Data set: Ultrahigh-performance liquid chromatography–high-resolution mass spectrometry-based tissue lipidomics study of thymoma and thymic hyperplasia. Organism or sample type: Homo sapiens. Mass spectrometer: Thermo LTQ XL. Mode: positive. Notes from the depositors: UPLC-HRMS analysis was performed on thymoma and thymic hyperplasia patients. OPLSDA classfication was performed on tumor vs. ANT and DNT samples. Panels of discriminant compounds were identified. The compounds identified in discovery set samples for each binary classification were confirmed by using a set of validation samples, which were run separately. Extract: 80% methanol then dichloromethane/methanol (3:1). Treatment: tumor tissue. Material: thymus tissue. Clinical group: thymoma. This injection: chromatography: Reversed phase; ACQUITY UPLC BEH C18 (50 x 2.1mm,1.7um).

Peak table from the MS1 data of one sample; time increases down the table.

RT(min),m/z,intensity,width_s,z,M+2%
7.18,794.730,2.4e4,8,-,-
7.18,429.224,2.3e4,20,-,-
7.18,760.791,2.0e4,12,-,-
7.18,759.208,1.8e4,12,2,-
7.18,710.511,1.8e4,4,-,-
7.18,759.097,1.6e4,12,3,-
7.18,1172.334,1.6e4,11,-,-
7.18,758.041,1.4e4,5,-,-
7.18,757.939,1.4e4,8,3,-
7.18,760.438,1.4e4,8,3,-
7.18,760.062,1.3e4,6,-,-
7.19,758.465,9.1e4,12,1,-
7.19,759.503,7.1e4,11,1,-
7.19,196.792,5.5e4,7,-,-
7.19,758.854,3.4e4,19,2,-
7.19,759.042,2.3e4,11,-,-
7.19,759.389,2.1e4,13,3,-
7.19,769.556,1.9e4,11,-,-
7.19,759.089,1.8e4,16,3,-
7.19,760.496,1.7e4,14,-,-
7.19,758.114,1.7e4,5,-,-
7.19,759.078,1.5e4,7,3,-
7.19,761.042,1.2e4,7,2,-
7.21,759.621,9.5e4,19,-,-
7.21,758.228,3.4e4,12,-,-
7.21,758.320,3.4e4,14,2,-
7.21,759.685,3.2e4,17,-,-
7.21,758.905,3.0e4,17,1,42
7.21,758.922,2.5e4,6,2,-
7.21,758.974,2.0e4,13,1,-
7.21,759.820,1.8e4,13,-,-
7.21,759.069,1.7e4,17,-,-
7.21,241.438,1.4e4,16,-,-
7.21,875.537,1.2e4,13,-,-
7.21,196.872,1.2e4,9,-,-
7.22,758.384,4.4e4,19,2,-
7.22,758.353,3.8e4,14,3,-
7.22,758.369,3.7e4,18,-,-
7.22,758.796,3.2e4,18,-,-
7.22,758.913,3.0e4,14,2,-
7.22,758.251,2.3e4,11,-,-
7.22,758.144,1.8e4,13,-,-
7.22,760.487,1.7e4,11,-,-
7.24,758.624,1.2e5,7,1,16
7.24,758.454,7.2e4,17,3,-
7.24,784.657,6.4e4,16,-,-
7.24,784.400,2.3e4,12,-,-
7.24,759.720,2.2e4,4,-,-
7.24,760.529,2.0e4,10,-,-
7.24,192.977,1.3e4,12,-,-
7.24,196.716,1.3e4,11,-,-
7.24,761.278,1.2e4,10,-,-
7.25,784.638,6.9e4,8,1,-
7.25,784.473,3.1e4,13,1,-
7.25,192.855,2.9e4,11,-,-
7.25,784.414,2.2e4,14,-,-
7.25,192.984,1.5e4,11,-,-
7.25,759.235,1.4e4,16,-,-
7.25,784.315,1.3e4,7,-,-
7.25,683.559,1.2e4,7,-,-
7.27,758.669,5.5e4,9,1,-
7.27,784.500,4.8e4,13,1,-
7.27,171.352,3.4e4,8,-,-
7.27,198.682,2.9e4,10,-,-
7.27,794.718,2.1e4,9,-,-
7.27,759.002,1.8e4,11,-,-
7.27,794.603,1.6e4,7,-,-
7.27,130.085,1.3e4,44,-,-
7.28,785.550,7.3e4,15,1,-
7.28,784.521,6.0e4,10,1,23
7.28,785.634,4.6e4,8,-,-
7.28,784.482,4.5e4,10,1,-
7.28,784.674,4.0e4,16,1,-
7.28,171.463,2.3e4,9,-,-
7.30,784.465,3.8e4,15,1,-
7.30,784.486,3.0e4,20,1,-
7.30,198.679,2.8e4,9,-,-
7.30,784.907,1.4e4,10,-,-
7.31,784.512,9.2e4,14,1,15
7.31,784.665,6.3e4,7,1,-
7.31,196.798,4.9e4,4,-,-
7.31,785.516,4.5e4,10,1,-
7.31,784.456,3.1e4,13,1,-
7.31,196.399,2.3e4,15,-,-
7.31,784.381,2.3e4,8,3,-
7.31,784.387,2.2e4,9,3,-
7.31,784.404,1.8e4,4,3,-
7.31,784.894,1.8e4,14,-,-
7.31,784.304,1.7e4,4,2,-
7.31,784.277,1.4e4,11,-,-
7.31,524.432,1.3e4,16,-,-
7.31,784.290,1.2e4,15,-,-
7.33,785.624,7.4e4,17,-,-
7.33,784.640,6.4e4,9,1,-
7.33,788.592,5.3e4,14,-,-
7.33,785.539,4.6e4,11,-,-
7.33,758.432,4.0e4,6,-,-
7.33,784.699,3.9e4,11,1,-
7.33,784.438,3.2e4,11,1,-
7.33,784.359,1.6e4,13,2,-
7.34,198.675,3.2e4,9,-,-
7.34,273.493,2.9e4,12,-,-
7.34,736.585,2.0e4,14,-,-
7.34,784.371,1.9e4,13,3,-
7.34,846.598,1.2e4,15,-,-
7.36,196.796,5.0e4,4,-,-
7.36,784.682,4.0e4,11,1,-
7.36,690.505,3.2e4,18,1,-
7.36,784.731,2.2e4,11,-,-
7.36,910.627,2.2e4,9,-,-
7.36,784.429,2.0e4,16,-,-
7.36,900.549,1.8e4,9,-,-
7.36,965.765,1.4e4,4,-,-
7.36,784.264,1.3e4,12,-,-
7.36,137.045,1.2e4,19,-,-
7.37,786.617,1.8e4,14,-,-
7.37,768.586,1.5e4,11,-,-
7.37,784.322,1.2e4,11,-,-
7.39,784.504,5.1e4,10,-,-
7.39,766.575,2.7e4,4,-,-
7.39,758.464,2.2e4,5,-,-
7.39,618.096,1.2e4,4,-,-
7.39,730.572,1.2e4,15,-,-
7.40,274.273,1.3e4,22,-,-
7.41,769.545,4.5e4,10,-,-
7.41,842.623,1.9e4,11,1,-
7.41,632.522,1.4e4,10,-,-
7.41,782.600,1.3e4,10,-,-
7.43,854.571,7.9e4,13,1,-
7.43,526.291,3.0e4,10,1,-
7.43,794.609,1.7e4,19,-,-
7.44,810.560,4.4e4,20,1,-
7.44,705.610,2.7e4,13,1,-
7.44,705.562,2.1e4,9,-,-
7.44,832.581,1.2e4,11,1,-
7.46,806.565,6.6e4,19,-,-
7.46,822.597,3.2e4,15,-,-
7.47,824.612,5.3e4,13,-,-
7.47,810.550,2.5e4,9,-,-
7.47,794.569,1.5e4,13,-,-
7.47,429.241,1.2e4,6,-,-
7.47,810.683,1.2e4,10,-,-
7.49,810.659,2.3e4,8,1,-
7.50,690.541,6.7e4,11,1,9
7.50,811.579,3.4e4,11,-,-
7.50,810.705,1.3e4,10,-,-
7.52,810.487,1.3e4,9,-,-
7.53,932.618,4.0e4,10,1,19
7.53,810.650,2.4e4,5,-,-
7.53,811.638,2.1e4,13,-,-
7.53,810.670,1.9e4,29,1,-
7.53,810.516,1.5e4,6,-,-
7.55,758.546,4.9e4,3,1,-
7.55,808.558,3.9e4,12,1,-
7.55,930.602,3.7e4,16,1,-
7.55,748.499,3.5e4,9,-,-
7.55,825.614,3.1e4,12,-,-
7.55,627.532,2.3e4,9,-,-
7.55,808.617,2.3e4,13,1,-
7.55,748.560,2.0e4,7,-,-
7.55,808.543,1.8e4,17,1,109
7.55,198.673,1.7e4,4,-,-
7.56,766.516,3.3e4,12,-,-
7.56,766.489,1.5e4,16,-,-
7.58,887.561,2.5e4,15,1,-
7.59,769.546,1.6e4,5,-,-
7.59,904.641,1.3e4,16,-,-
7.61,784.537,1.1e5,7,1,-
7.61,808.547,1.9e4,9,-,-
7.61,720.600,1.6e4,6,-,-
7.61,786.512,1.2e4,7,-,-
7.62,784.670,5.3e4,15,-,-
7.62,844.617,3.2e4,14,-,-
7.62,784.780,3.1e4,14,-,-
7.62,784.434,3.0e4,16,1,-
7.62,784.385,2.3e4,12,3,-
7.62,784.827,2.0e4,15,2,-
7.62,785.708,1.7e4,19,-,-
7.62,785.392,1.4e4,10,3,-
7.64,784.470,3.7e4,15,-,-
7.64,196.794,3.6e4,6,-,-
7.64,785.693,2.4e4,9,-,-
7.64,749.552,1.8e4,12,-,-
7.64,784.232,1.6e4,10,-,-
7.64,900.550,1.4e4,13,-,-
7.64,785.345,1.4e4,9,-,-
7.65,784.650,1.2e5,11,1,15
7.65,784.679,6.1e4,14,1,-
7.65,784.482,5.9e4,12,1,-
7.65,785.539,5.6e4,11,-,-
7.65,785.476,3.1e4,10,-,-
7.65,786.554,2.8e4,12,-,-
7.65,904.617,2.6e4,4,-,-
7.65,748.497,2.5e4,3,-,-
7.65,784.314,2.3e4,14,2,-
7.65,429.244,1.6e4,5,-,-
7.65,748.590,1.6e4,11,-,-
7.65,767.611,1.4e4,10,-,-
7.65,784.158,1.2e4,7,-,-
7.67,719.595,7.2e4,13,-,-
7.67,723.561,3.5e4,10,-,-
7.67,787.610,3.5e4,11,1,-
7.67,785.496,2.8e4,14,-,-
7.67,196.399,2.6e4,17,-,-
7.67,785.420,2.4e4,5,3,-
7.67,845.620,2.3e4,15,-,-
7.67,784.348,2.2e4,7,2,-
7.67,784.891,1.5e4,9,-,-
7.67,784.240,1.5e4,8,-,-
7.67,784.969,1.5e4,11,2,-
7.67,785.214,1.4e4,13,2,-
7.67,749.570,1.3e4,6,-,-
7.67,784.145,1.3e4,9,-,-
7.67,784.204,1.3e4,9,-,-
7.68,196.148,5.4e4,16,2,-
7.68,196.791,4.1e4,7,-,-
7.68,784.839,1.9e4,7,2,-
7.68,785.007,1.7e4,6,-,-
7.68,784.253,1.6e4,7,-,-
7.68,794.716,1.6e4,16,-,-
7.68,787.143,1.6e4,12,-,-
7.68,785.020,1.5e4,6,3,-
7.68,888.563,1.5e4,11,-,-
7.68,785.057,1.4e4,12,-,-
7.68,784.988,1.4e4,10,-,-
7.68,785.864,1.2e4,13,-,-
7.70,785.659,5.1e4,12,1,-
7.70,273.493,2.9e4,5,-,-
7.70,198.683,2.2e4,7,-,-
7.70,784.848,2.0e4,11,-,-
7.70,784.835,2.0e4,9,-,-
7.70,196.274,1.7e4,12,-,-
7.70,784.290,1.4e4,12,-,-
7.70,785.101,1.2e4,11,-,-
7.71,785.552,1.2e5,12,-,-
7.71,785.635,4.3e4,15,1,-
7.71,792.604,4.0e4,6,1,-
7.71,784.715,3.5e4,13,-,-
7.71,784.451,3.4e4,14,1,-
7.71,198.679,1.9e4,12,-,-
7.71,784.929,1.8e4,11,2,-
7.71,785.450,1.6e4,14,3,-
7.71,618.119,1.5e4,8,-,-
7.71,794.705,1.4e4,12,-,-
7.71,784.280,1.3e4,13,-,-
7.71,784.265,1.3e4,11,-,-
7.71,785.116,1.2e4,4,3,-
7.73,784.798,2.5e4,11,1,-
7.73,784.873,1.6e4,10,2,-
7.73,786.693,1.5e4,7,-,-
7.73,198.675,1.5e4,12,-,-
7.73,784.302,1.4e4,14,-,-
7.73,784.220,1.2e4,12,-,-
7.74,810.573,5.9e4,14,-,-
7.74,784.744,3.3e4,16,1,-
7.74,784.762,2.5e4,14,-,-
7.74,784.395,2.3e4,15,2,-
7.74,818.564,2.0e4,18,-,-
7.74,784.370,1.9e4,13,3,-
7.74,575.470,1.3e4,15,-,-
7.76,784.529,8.0e4,6,-,-
7.76,784.768,2.0e4,8,1,-
7.76,784.339,1.4e4,19,-,-
7.76,810.489,1.3e4,7,-,-
7.77,196.795,3.6e4,9,-,-
7.77,810.524,1.6e4,19,-,-
7.77,811.552,1.4e4,12,-,-
7.77,720.589,1.2e4,5,-,-
7.79,762.527,5.2e4,21,1,-
7.80,784.517,5.2e4,10,-,-
7.80,198.685,2.0e4,32,-,-
7.80,202.652,1.6e4,15,-,-
7.80,794.725,1.4e4,24,-,-
7.80,575.483,1.3e4,10,-,-
7.82,778.538,9.5e4,12,1,-
7.82,811.636,2.8e4,17,-,-
7.83,796.558,4.4e4,12,1,-
7.83,784.640,3.5e4,6,-,-
7.83,811.577,3.2e4,13,-,-
7.86,810.632,6.6e4,13,-,-
7.86,810.562,6.2e4,10,1,-
7.86,196.797,2.9e4,8,-,-
7.86,746.593,2.8e4,18,-,-
7.86,746.540,2.6e4,5,-,-
7.86,797.550,2.6e4,6,-,-
7.86,682.538,2.2e4,18,1,-
7.86,832.579,1.5e4,19,1,-
7.88,810.641,4.8e4,13,1,15
7.88,554.512,4.3e4,11,1,-
7.88,775.605,1.8e4,11,-,-
7.88,198.688,1.6e4,21,-,-
7.88,429.259,1.2e4,7,-,-
7.89,716.556,8.8e4,16,1,-
7.89,848.612,1.3e4,12,-,-
7.89,610.161,1.2e4,10,-,-
7.91,614.175,4.2e4,10,1,-
7.91,100.511,3.0e4,7,-,-
7.91,638.213,2.0e4,12,1,-
7.91,784.662,1.7e4,9,-,-
7.91,796.510,1.6e4,9,-,-
7.91,796.643,1.6e4,12,1,-
7.91,796.668,1.4e4,9,-,-
7.91,810.681,1.2e4,6,-,-
7.92,814.545,4.8e4,14,1,-
7.92,810.693,1.2e4,13,-,-
7.94,784.557,3.4e4,5,-,-
7.95,800.554,5.0e4,11,1,13
7.95,784.520,1.4e4,5,-,-
7.97,881.591,8.8e4,13,1,-
7.97,768.547,5.0e4,16,-,-
7.97,784.631,1.8e4,5,-,-
7.97,812.625,1.5e4,4,-,-
7.98,790.569,1.3e4,15,-,-
8.00,769.617,2.6e4,8,-,-
8.00,827.659,2.0e4,13,-,-
8.00,768.675,1.3e4,11,-,-
8.01,796.634,2.5e4,9,-,-
8.03,804.585,1.7e4,10,1,-
8.03,785.566,1.2e4,8,-,-
8.04,794.713,1.7e4,7,-,-
8.04,794.495,1.6e4,13,1,-
8.04,192.150,1.5e4,15,-,-
8.06,768.622,6.2e4,9,1,13
8.06,769.569,5.3e4,12,1,-
8.06,768.648,2.0e4,13,1,-
8.06,198.654,1.8e4,15,-,-
8.06,795.561,1.3e4,14,-,-
8.07,768.554,5.6e4,5,-,-
8.07,702.586,1.4e4,10,-,-
8.07,828.664,1.3e4,11,-,-
8.09,768.636,2.5e4,17,1,32
8.09,116.070,2.5e4,26,-,-
8.09,768.522,2.3e4,15,-,-
8.09,768.655,2.2e4,12,1,-
8.09,816.585,1.7e4,12,1,-
8.09,795.675,1.6e4,12,-,-
8.10,568.564,1.0e5,10,1,-
8.10,794.540,2.7e4,9,1,31
8.10,196.790,2.3e4,6,-,-
8.10,794.507,1.5e4,12,1,-
8.12,792.573,7.7e4,9,-,-
8.12,794.696,1.7e4,6,1,-
8.13,502.291,1.0e5,12,1,-
8.13,795.647,1.5e4,9,-,-
8.15,104.070,1.6e4,27,-,-
8.17,793.575,3.9e4,9,-,-
8.17,758.551,1.2e4,14,-,-
8.18,837.636,2.1e4,5,-,-
8.18,785.611,1.2e4,5,-,-
8.18,794.687,1.2e4,6,-,-
8.20,773.615,1.9e4,14,-,-
8.20,772.643,1.8e4,14,-,-
8.20,772.531,1.6e4,7,-,-
8.21,772.558,3.7e4,11,1,-
8.21,772.613,3.4e4,19,1,-
8.21,522.522,1.5e4,12,-,-
8.23,772.621,3.4e4,14,1,-
8.23,772.549,3.1e4,14,1,-
8.23,835.643,3.0e4,6,-,-
8.23,196.793,2.7e4,12,-,-
8.23,772.539,1.5e4,15,-,-
8.24,834.521,2.8e4,16,1,-
8.24,834.688,2.5e4,10,-,-
8.26,810.526,3.1e4,7,1,-
8.26,811.644,2.8e4,7,-,-
8.26,810.685,2.6e4,14,-,-
8.26,856.578,2.0e4,8,-,-
8.26,834.478,1.6e4,14,-,-
8.26,724.461,1.3e4,13,-,-
8.27,794.733,1.6e4,29,-,-
8.27,810.746,1.4e4,8,1,-
8.27,838.600,1.3e4,13,-,-
8.29,810.628,8.7e4,21,1,20
8.29,208.652,2.3e4,15,-,-
8.29,724.471,1.4e4,17,-,-
8.30,202.903,1.4e4,16,-,-
8.30,208.903,1.3e4,14,-,-
8.32,835.563,3.5e4,18,1,-
8.32,811.654,3.3e4,6,-,-
8.32,202.652,2.5e4,19,-,-
8.32,811.672,2.1e4,8,-,-
8.32,811.724,1.4e4,10,-,-
8.33,725.554,1.7e4,11,-,-
8.33,834.707,1.6e4,11,-,-
8.33,832.579,1.5e4,17,-,-
8.33,746.509,1.5e4,13,-,-
8.35,727.534,7.2e4,14,1,-
8.35,810.656,5.7e4,12,1,-
8.35,834.663,4.1e4,15,1,25
8.35,724.580,2.3e4,8,1,-
8.35,781.591,2.1e4,16,-,-
8.35,810.508,2.0e4,16,1,-
8.35,604.579,1.9e4,12,1,-
8.35,811.691,1.4e4,15,-,-
8.35,810.428,1.4e4,12,3,-
8.35,834.458,1.2e4,13,-,-
8.36,810.551,5.2e4,7,1,-
8.36,810.534,4.5e4,13,1,-
8.36,810.671,4.4e4,17,1,-
8.36,834.549,3.7e4,15,-,-
